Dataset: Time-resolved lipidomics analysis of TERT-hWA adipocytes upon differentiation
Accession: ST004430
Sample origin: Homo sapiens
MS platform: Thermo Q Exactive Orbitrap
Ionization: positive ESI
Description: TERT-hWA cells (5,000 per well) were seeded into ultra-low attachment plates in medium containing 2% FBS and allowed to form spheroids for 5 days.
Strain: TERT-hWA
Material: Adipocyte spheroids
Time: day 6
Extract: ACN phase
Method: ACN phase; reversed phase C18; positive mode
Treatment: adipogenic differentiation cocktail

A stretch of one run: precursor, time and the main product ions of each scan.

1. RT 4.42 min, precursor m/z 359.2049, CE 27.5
80.9485 / 8
91.0549 / 11
96.9224 / 6
97.0058 / 4
97.0085 / 8
164.9209 / 100
222.8794 / 71
232.9084 / 20
341.2112 / 25

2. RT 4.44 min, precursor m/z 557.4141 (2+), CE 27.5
80.0551 / 5
80.9486 / 6
85.1018 / 15
87.0447 / 17
89.0604 / 100
90.9772 / 5
97.0061 / 6
97.1018 / 5
102.0681 / 6
107.0708 / 5
117.0915 / 6
124.0810 / 7
131.0705 / 5
133.0862 / 89
149.1176 / 14
155.0993 / 8
158.9645 / 7
177.1124 / 39
199.1255 / 6
216.9231 / 13
221.1384 / 10
226.9519 / 13
283.1753 / 5

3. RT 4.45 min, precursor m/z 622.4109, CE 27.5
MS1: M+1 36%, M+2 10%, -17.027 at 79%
57.0749 / 4
59.0344 / 4
97.0073 / 25
164.9208 / 7
184.0741 / 8
184.9072 / 4
290.8677 / 5
292.8643 / 5
300.8965 / 5
317.1366 / 5
475.2488 / 72
531.3118 / 100
556.1427 / 7

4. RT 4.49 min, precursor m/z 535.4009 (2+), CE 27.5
80.0551 / 9
83.0862 / 5
85.1018 / 15
87.0447 / 15
89.0603 / 94
97.0079 / 11
97.1018 / 5
102.0681 / 10
107.0708 / 8
117.0916 / 10
124.0811 / 8
131.0706 / 6
131.1069 / 5
133.0862 / 100
146.0940 / 6
149.1176 / 11
155.0991 / 10
161.1174 / 5
177.1124 / 48
199.1257 / 7
221.1389 / 7
283.1753 / 5

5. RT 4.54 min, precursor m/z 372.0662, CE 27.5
51.9700 / 13
65.8969 / 93
65.8989 / 100
82.9455 / 23
90.9773 / 26
91.9493 / 13
97.0059 / 36
97.0092 / 21
98.9847 / 57
107.9673 / 23
118.1198 / 15
133.9789 / 17
137.9225 / 15
174.9926 / 31
189.7732 / 15
199.0686 / 15
327.0785 / 44
367.0536 / 15
367.0802 / 17

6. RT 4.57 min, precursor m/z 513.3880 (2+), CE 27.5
71.0864 / 16
73.0656 / 5
80.0552 / 5
85.1020 / 11
87.0447 / 13
89.0604 / 100
90.0638 / 4
97.1017 / 7
102.0681 / 4
107.0708 / 5
117.0915 / 7
121.1229 / 4
124.0810 / 7
131.0706 / 4
133.0863 / 94
134.0898 / 4
149.1176 / 16
155.0992 / 9
177.1125 / 38
199.1259 / 6
221.1385 / 10

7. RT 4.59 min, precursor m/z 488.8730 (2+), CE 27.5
80.9485 / 37
90.9772 / 37
97.0081 / 7
158.9643 / 55
216.9229 / 100
226.9518 / 88

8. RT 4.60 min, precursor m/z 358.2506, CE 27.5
55.9623 / 6
66.0466 / 11
66.0482 / 74
91.0549 / 79
96.9225 / 6
97.0080 / 23
101.0560 / 6
149.0236 / 43
152.1577 / 5
158.0260 / 6
159.0205 / 9
164.9208 / 100
180.9465 / 5
185.1696 / 6
191.0705 / 11
215.0839 / 30
222.8796 / 59
232.0811 / 7
232.9082 / 16
246.1062 / 7
265.8687 / 7
275.1412 / 11

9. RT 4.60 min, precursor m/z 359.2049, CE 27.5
91.0549 / 7
96.9222 / 4
97.0055 / 4
97.0081 / 8
164.9208 / 100
222.8793 / 71
232.9081 / 18
255.8804 / 4
290.8674 / 5
341.2110 / 21

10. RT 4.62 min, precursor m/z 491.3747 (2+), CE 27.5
71.0863 / 25
73.0293 / 4
73.0657 / 4
85.1019 / 19
87.0447 / 12
89.0604 / 100
90.9772 / 4
97.0085 / 8
97.1018 / 6
102.0680 / 10
117.0917 / 7
124.0811 / 8
131.0704 / 4
133.0862 / 88
149.1177 / 16
155.0992 / 9
158.9643 / 4
177.1125 / 39
199.1258 / 4
218.9198 / 8
221.1389 / 10
283.1761 / 4

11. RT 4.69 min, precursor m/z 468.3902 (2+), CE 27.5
65.8259 / 73
65.8278 / 25
68.9264 / 7
80.9485 / 21
87.9127 / 7
89.0603 / 85
90.9772 / 12
97.0076 / 30
107.0708 / 10
128.9539 / 47
133.0862 / 100
149.1177 / 14
177.1124 / 46
187.6800 / 7
206.8940 / 8
216.9231 / 29
231.3553 / 7
263.8720 / 8
264.9291 / 16
283.1753 / 41
318.8397 / 7
320.5315 / 8
320.6061 / 9
638.7766 / 8
703.4777 / 8
715.9877 / 9
739.8665 / 7
783.9384 / 7

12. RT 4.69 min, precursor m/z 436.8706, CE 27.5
57.0708 / 17
71.0863 / 32
72.0896 / 4
149.0236 / 100
150.0270 / 20
164.9208 / 32
167.0342 / 31
168.0375 / 7
191.0705 / 14
209.0812 / 22
210.0846 / 4
232.9082 / 49
300.8958 / 6

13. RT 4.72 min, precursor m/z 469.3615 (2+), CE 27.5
65.7043 / 10
65.7063 / 39
71.0863 / 21
73.0655 / 6
85.1018 / 17
87.0447 / 13
89.0604 / 100
97.0054 / 6
97.0088 / 11
97.1017 / 7
102.0681 / 10
105.0703 / 5
107.0709 / 5
117.0915 / 10
124.0809 / 7
128.9539 / 12
131.0707 / 5
133.0862 / 98
134.0896 / 6
149.1174 / 14
155.0993 / 10
175.0966 / 5
177.1125 / 40
199.1256 / 6
221.1390 / 8
265.1652 / 5
283.1756 / 6
284.1791 / 5

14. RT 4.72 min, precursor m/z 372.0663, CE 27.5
65.8964 / 31
65.8984 / 100
82.9456 / 16
90.9773 / 23
91.0579 / 13
97.0084 / 36
98.9848 / 32
107.9672 / 20
147.0655 / 12
159.0418 / 11
174.9924 / 26
193.8863 / 9
233.9174 / 9
268.0450 / 9
327.0788 / 29
369.0113 / 10

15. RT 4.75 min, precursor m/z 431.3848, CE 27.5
65.8973 / 21
65.8993 / 11
81.0705 / 5
90.9773 / 90
97.0071 / 10
158.9644 / 100
164.9208 / 4
226.9517 / 49
312.2982 / 6

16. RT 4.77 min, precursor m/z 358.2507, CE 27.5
57.0707 / 6
91.0548 / 62
93.9739 / 7
96.9225 / 11
97.0078 / 22
149.0235 / 33
164.9209 / 100
207.1574 / 7
215.0836 / 31
222.8795 / 63
232.9086 / 24
238.2184 / 7
257.2146 / 7
258.0089 / 6
271.1459 / 7
275.1412 / 19
291.2827 / 6

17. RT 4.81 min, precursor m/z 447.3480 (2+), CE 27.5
66.1695 / 14
66.1714 / 39
71.0863 / 23
73.0655 / 6
80.0551 / 7
85.1019 / 32
87.0447 / 12
89.0604 / 100
90.9773 / 28
97.0067 / 16
106.9511 / 18
107.0707 / 8
107.9673 / 25
128.9539 / 7
133.0862 / 73
134.0896 / 6
149.1176 / 15
158.9643 / 38
164.9209 / 20
174.9384 / 9
175.9549 / 7
177.1124 / 34
226.9516 / 30
243.9423 / 15
411.2521 / 8
422.6604 / 6
447.3460 / 8
768.6583 / 6

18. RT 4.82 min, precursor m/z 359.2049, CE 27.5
80.9486 / 6
91.0549 / 8
96.9224 / 4
97.0079 / 10
164.9208 / 100
222.8795 / 60
232.9080 / 22
341.2115 / 16

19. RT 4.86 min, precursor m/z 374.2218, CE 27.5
58.9782 / 2
90.9772 / 5
97.0075 / 8
98.9847 / 10
99.9061 / 2
119.0850 / 2
161.2065 / 2
164.1428 / 3
164.9210 / 10
174.9932 / 6
176.9898 / 4
196.7820 / 2
213.1856 / 7
238.0346 / 3
239.0278 / 3
267.8169 / 3
298.0846 / 3
300.0470 / 3
306.8520 / 11
307.0685 / 3
318.9669 / 3
352.1359 / 3
374.2223 / 100

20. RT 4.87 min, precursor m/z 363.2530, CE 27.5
57.0708 / 16
90.9773 / 100
149.0237 / 12
158.9644 / 71
164.9209 / 5
226.9518 / 7
251.0472 / 16

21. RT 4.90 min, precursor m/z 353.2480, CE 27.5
57.0708 / 39
65.9975 / 19
65.9995 / 7
80.9486 / 100
90.9773 / 97
97.0075 / 8
158.9644 / 42
164.9207 / 5
216.9229 / 10
226.9518 / 4
241.1233 / 5
297.1853 / 36
338.2200 / 11
353.2438 / 8

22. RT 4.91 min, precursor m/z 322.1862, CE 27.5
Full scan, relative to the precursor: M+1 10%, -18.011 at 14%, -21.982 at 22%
53.9104 / 34
70.0500 / 37
76.1064 / 38
84.9584 / 39
89.0604 / 59
97.0067 / 96
97.0093 / 42
97.8604 / 38
112.8563 / 37
129.0548 / 41
151.8521 / 40
155.1777 / 48
157.0499 / 76
178.8394 / 40
180.8949 / 46
184.9953 / 41
187.0967 / 100
217.8387 / 35
250.0952 / 44
263.2586 / 42

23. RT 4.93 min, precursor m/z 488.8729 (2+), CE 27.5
80.9485 / 39
90.9772 / 29
97.0056 / 5
97.0085 / 5
158.9644 / 49
198.9572 / 5
216.9230 / 100
226.9518 / 79

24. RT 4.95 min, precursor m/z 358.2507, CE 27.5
90.9772 / 9
91.0548 / 92
97.0061 / 23
97.0094 / 14
110.9723 / 8
114.0353 / 7
149.0237 / 45
159.0207 / 8
164.9209 / 100
175.0157 / 8
209.0815 / 8
215.0836 / 39
222.8797 / 77
232.9085 / 26
271.1451 / 10
272.0961 / 8
275.1411 / 12
281.0970 / 7
289.9293 / 10

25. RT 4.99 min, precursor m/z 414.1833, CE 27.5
80.9485 / 7
88.1126 / 5
90.9773 / 9
97.0059 / 11
97.0092 / 7
102.1283 / 8
171.0057 / 22
172.0087 / 9
189.0160 / 30
190.0194 / 8
301.1412 / 48
302.1448 / 100
327.0784 / 12
359.0126 / 4

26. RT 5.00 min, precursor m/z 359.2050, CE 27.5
80.9485 / 7
91.0547 / 6
96.9223 / 7
97.0073 / 9
164.9208 / 100
222.8794 / 48
232.9084 / 16
341.2113 / 12

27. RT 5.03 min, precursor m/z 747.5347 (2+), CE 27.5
117.0915 / 17
131.0707 / 10
133.0863 / 100
134.0895 / 4
155.0994 / 5
175.0970 / 7
177.1125 / 47
199.1257 / 6
221.1391 / 15
226.9518 / 4
265.1652 / 5
283.1761 / 5
341.3425 / 4

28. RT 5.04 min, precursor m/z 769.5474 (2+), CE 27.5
111.1175 / 4
117.0915 / 13
124.0810 / 6
131.0708 / 6
133.0863 / 100
155.0993 / 9
158.9639 / 4
177.1124 / 33
218.9201 / 5
221.1387 / 8
226.9519 / 11
283.1755 / 4

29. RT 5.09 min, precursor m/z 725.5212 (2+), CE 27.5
102.0681 / 6
117.0915 / 20
124.0810 / 6
131.0707 / 8
133.0863 / 100
149.1175 / 4
155.0991 / 9
175.0968 / 5
177.1125 / 37
199.1256 / 9
221.1390 / 12
283.1760 / 6
300.8956 / 5
335.1261 / 9

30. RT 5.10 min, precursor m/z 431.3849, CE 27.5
66.0701 / 16
81.0705 / 5
90.9773 / 79
158.9644 / 100
226.9518 / 46

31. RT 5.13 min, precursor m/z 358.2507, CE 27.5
57.0705 / 5
78.9562 / 6
82.9214 / 5
90.0182 / 5
91.0548 / 64
96.9224 / 6
97.0073 / 44
108.8568 / 5
146.8821 / 5
149.0237 / 43
159.0210 / 9
164.9209 / 100
184.1010 / 6
189.1516 / 6
189.1608 / 6
191.0709 / 7
193.2353 / 5
194.1777 / 6
215.0835 / 24
222.8793 / 74
229.2210 / 11
232.9085 / 19
255.2495 / 6
271.1474 / 5
275.1411 / 9
297.3178 / 5
331.2033 / 7

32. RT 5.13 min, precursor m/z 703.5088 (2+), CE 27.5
97.1019 / 7
111.1173 / 4
117.0915 / 15
124.0810 / 6
131.0706 / 7
133.0862 / 100
146.0939 / 5
149.1173 / 7
175.0969 / 5
177.1125 / 44
184.0737 / 5
199.1254 / 10
221.1386 / 9
226.9518 / 11

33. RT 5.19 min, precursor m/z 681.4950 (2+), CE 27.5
97.0067 / 5
97.1018 / 8
102.0681 / 8
117.0914 / 17
131.0707 / 8
133.0863 / 100
149.1175 / 10
155.0991 / 7
177.1125 / 38
199.1257 / 5
221.1388 / 9

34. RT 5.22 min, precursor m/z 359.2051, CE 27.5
80.9485 / 6
91.0550 / 5
96.9225 / 5
97.0061 / 6
97.0088 / 6
164.9208 / 100
222.8795 / 49
232.9086 / 20
341.2129 / 6

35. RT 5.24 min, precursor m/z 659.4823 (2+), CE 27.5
97.1018 / 4
102.0681 / 5
111.1174 / 5
117.0914 / 13
131.0706 / 9
133.0862 / 100
146.0940 / 5
149.1174 / 10
155.0992 / 8
175.0966 / 6
177.1125 / 49
199.1253 / 6
221.1387 / 9
265.1649 / 4

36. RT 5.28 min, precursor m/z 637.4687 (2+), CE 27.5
89.0603 / 95
97.1017 / 6
102.0682 / 5
111.1173 / 5
117.0915 / 15
124.0810 / 6
131.0707 / 5
133.0862 / 100
149.1176 / 11
155.0992 / 7
175.0968 / 4
177.1124 / 36
199.1255 / 8
221.1387 / 10
525.1801 / 5
581.2435 / 8

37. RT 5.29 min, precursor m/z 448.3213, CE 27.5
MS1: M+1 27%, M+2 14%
55.9828 / 1
90.9772 / 6
97.0081 / 3
107.9673 / 3
128.9168 / 1
128.9538 / 2
158.9644 / 6
164.9207 / 2
175.9542 / 1
226.9521 / 2
241.9621 / 1
243.9419 / 1
306.8526 / 1
316.8728 / 1
333.3979 / 1
350.1051 / 1
420.4728 / 1
430.3105 / 4
440.0475 / 1
448.3218 / 100

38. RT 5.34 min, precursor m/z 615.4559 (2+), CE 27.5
85.1019 / 13
87.0447 / 15
89.0604 / 97
97.0065 / 7
97.1018 / 6
102.0682 / 4
117.0914 / 10
124.0809 / 7
131.0705 / 9
133.0862 / 100
134.0897 / 4
149.1176 / 11
155.0995 / 6
177.1125 / 46
199.1254 / 7
221.1389 / 9

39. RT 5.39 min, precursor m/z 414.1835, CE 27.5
88.1129 / 5
90.9773 / 11
97.0077 / 17
102.1282 / 7
171.0056 / 18
172.0089 / 8
189.0162 / 32
190.0198 / 13
301.1414 / 45
302.1448 / 100
327.0786 / 8
369.1266 / 4

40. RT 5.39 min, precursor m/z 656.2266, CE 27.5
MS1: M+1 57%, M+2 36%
57.0707 / 14
66.0457 / 17
66.0476 / 100
89.0604 / 27
97.0059 / 20
97.0091 / 22
133.0862 / 26
227.2012 / 19
467.6823 / 10
505.0914 / 11
604.8491 / 14

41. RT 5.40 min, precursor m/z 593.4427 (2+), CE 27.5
83.0863 / 5
85.1019 / 18
87.0448 / 15
89.0604 / 100
97.0080 / 7
97.1018 / 5
102.0682 / 6
117.0915 / 14
131.0705 / 6
133.0863 / 92
149.1175 / 12
155.0993 / 4
175.0969 / 5
177.1125 / 31
221.1389 / 10
327.2020 / 4

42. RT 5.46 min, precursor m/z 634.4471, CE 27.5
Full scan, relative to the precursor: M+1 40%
90.9772 / 17
97.0068 / 7
158.9643 / 25
226.9519 / 100
233.1541 / 11
459.2538 / 4
515.3159 / 17
543.3470 / 4
543.3845 / 68
571.3792 / 34

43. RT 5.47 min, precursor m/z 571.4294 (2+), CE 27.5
85.1019 / 7
87.0447 / 6
89.0604 / 39
133.0863 / 33
149.1177 / 6
177.1125 / 15
233.1541 / 16
459.2541 / 9
461.3054 / 5
473.3061 / 8
515.3168 / 20
543.3845 / 100

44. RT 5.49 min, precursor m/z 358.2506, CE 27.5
60.9211 / 5
66.0038 / 51
66.0058 / 15
91.0548 / 50
96.9223 / 8
97.0064 / 19
97.0092 / 9
97.0889 / 5
138.0252 / 5
149.0238 / 24
159.0210 / 8
164.9209 / 100
167.1146 / 6
174.9929 / 8
215.0833 / 27
222.8796 / 58
232.9081 / 17
275.1409 / 12
331.2041 / 6

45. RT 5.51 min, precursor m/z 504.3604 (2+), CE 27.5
89.0603 / 4
96.9224 / 12
97.0072 / 11
113.5696 / 4
164.9208 / 23
232.9082 / 100
291.1149 / 8
300.8958 / 95
347.1778 / 55
368.8832 / 11
403.2399 / 30
407.2361 / 12
459.3032 / 10
463.2978 / 9
469.3548 / 4
649.3862 / 4
661.0375 / 4

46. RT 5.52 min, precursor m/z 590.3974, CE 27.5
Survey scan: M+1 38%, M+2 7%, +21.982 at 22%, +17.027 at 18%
62.9785 / 5
68.0391 / 5
97.0069 / 30
127.9415 / 5
170.8827 / 7
196.8199 / 5
260.9062 / 5
307.1097 / 15
335.4135 / 5
363.1725 / 100
377.1536 / 6
419.2353 / 41
423.2301 / 24
433.2151 / 14
475.2968 / 11
479.2932 / 13
489.2780 / 51
545.3398 / 11

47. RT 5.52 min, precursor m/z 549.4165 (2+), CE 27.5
80.0551 / 6
85.1019 / 15
87.0447 / 12
89.0603 / 100
97.0062 / 6
102.0681 / 7
107.0707 / 4
111.1171 / 5
117.0914 / 10
124.0812 / 5
131.0705 / 6
133.0862 / 93
134.0897 / 5
149.1173 / 15
155.0991 / 16
158.9646 / 4
175.0970 / 5
177.1124 / 35
199.1256 / 7
221.1388 / 8

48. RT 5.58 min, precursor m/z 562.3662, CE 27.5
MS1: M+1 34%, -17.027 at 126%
66.0151 / 27
66.0170 / 100
75.0510 / 10
89.0603 / 17
92.0480 / 13
97.0085 / 33
102.8815 / 11
152.1339 / 11
164.9207 / 32
206.9334 / 10
222.8796 / 27
232.9083 / 63
290.8670 / 77
300.2032 / 12
300.8954 / 50
307.1097 / 14
333.2481 / 12
340.8284 / 10
358.8543 / 17
363.1507 / 11
363.1716 / 63
370.8574 / 12
401.7442 / 10
419.2350 / 25
423.2308 / 23
441.6797 / 11
489.2757 / 20
540.4925 / 11

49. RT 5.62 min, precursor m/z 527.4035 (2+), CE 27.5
83.0862 / 5
85.1018 / 13
87.0446 / 12
89.0604 / 100
90.0637 / 4
97.0064 / 8
97.1018 / 5
102.0681 / 8
107.0708 / 7
117.0912 / 6
124.0811 / 9
131.0706 / 6
133.0862 / 90
134.0898 / 5
146.0940 / 4
149.1176 / 11
155.0993 / 5
177.1125 / 33
221.1386 / 6
306.8521 / 5
327.2022 / 8

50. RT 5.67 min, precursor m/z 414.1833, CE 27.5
90.9772 / 6
97.0063 / 6
102.1282 / 9
171.0055 / 22
172.0090 / 7
189.0162 / 32
190.0192 / 13
301.1413 / 52
302.1447 / 100
327.0775 / 5
369.1247 / 4

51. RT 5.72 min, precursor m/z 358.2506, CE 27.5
87.1239 / 5
91.0549 / 65
96.9226 / 6
97.0062 / 14
117.0961 / 6
130.8419 / 5
147.0650 / 6
149.0237 / 27
164.9209 / 100
166.9803 / 6
215.0834 / 33
222.8796 / 50
232.9083 / 22
275.1407 / 11
289.9297 / 7
314.7228 / 6
